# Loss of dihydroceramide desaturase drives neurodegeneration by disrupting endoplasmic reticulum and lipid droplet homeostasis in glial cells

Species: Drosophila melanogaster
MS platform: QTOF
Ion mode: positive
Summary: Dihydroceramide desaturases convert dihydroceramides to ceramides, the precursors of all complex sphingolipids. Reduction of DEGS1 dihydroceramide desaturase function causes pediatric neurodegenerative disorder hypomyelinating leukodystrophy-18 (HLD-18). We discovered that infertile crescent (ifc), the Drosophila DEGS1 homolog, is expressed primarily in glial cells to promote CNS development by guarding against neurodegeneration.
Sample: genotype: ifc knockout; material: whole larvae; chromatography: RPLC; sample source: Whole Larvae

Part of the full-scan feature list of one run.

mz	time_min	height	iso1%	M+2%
869.546	17.21	2.4e3	-	-
591.402	17.21	1.4e3	-	-
1175.365	17.22	5.4e3	114	-
785.086	17.22	4.6e3	31	-
687.559	17.22	1.6e3	59	-
1177.374	17.23	1.7e3	78	-
960.531	17.23	1.3e3	-	-
1568.158	17.24	3.9e3	123	66
909.534	17.24	1.9e3	-	-
1568.659	17.24	1.5e3	77	-
1222.365	17.24	1.3e3	112	-
1199.366	17.24	1.2e3	-	-
1188.372	17.24	5.8e3	164	-
1546.174	17.24	4.3e3	80	43
1570.673	17.24	2.0e3	123	-
412.779	17.25	1.8e3	64	-
1177.879	17.25	1.6e3	83	-
1581.168	17.25	1.4e3	154	-
1212.870	17.26	1.4e3	-	-
892.543	17.27	3.0e3	-	-
870.551	17.27	2.7e3	-	-
916.705	17.27	2.4e3	37	-
1224.375	17.27	2.3e3	126	-
990.547	17.27	1.8e3	-	-
874.063	17.27	1.4e3	71	-
908.057	17.27	1.2e3	-	-
1190.384	17.28	3.0e3	111	-
816.569	17.28	2.0e3	81	-
996.570	17.28	2.0e3	-	-
1269.364	17.28	1.7e3	145	-
938.539	17.28	1.7e3	75	46
1243.861	17.28	1.5e3	122	-
1594.677	17.29	4.5e3	233	-
748.585	17.29	3.5e3	46	-
805.574	17.29	2.5e3	80	-
1235.372	17.29	2.0e3	161	-
839.568	17.29	1.5e3	102	-
1007.529	17.29	1.3e3	-	-
915.701	17.29	4.2e3	-	-
1230.860	17.29	2.5e3	107	-
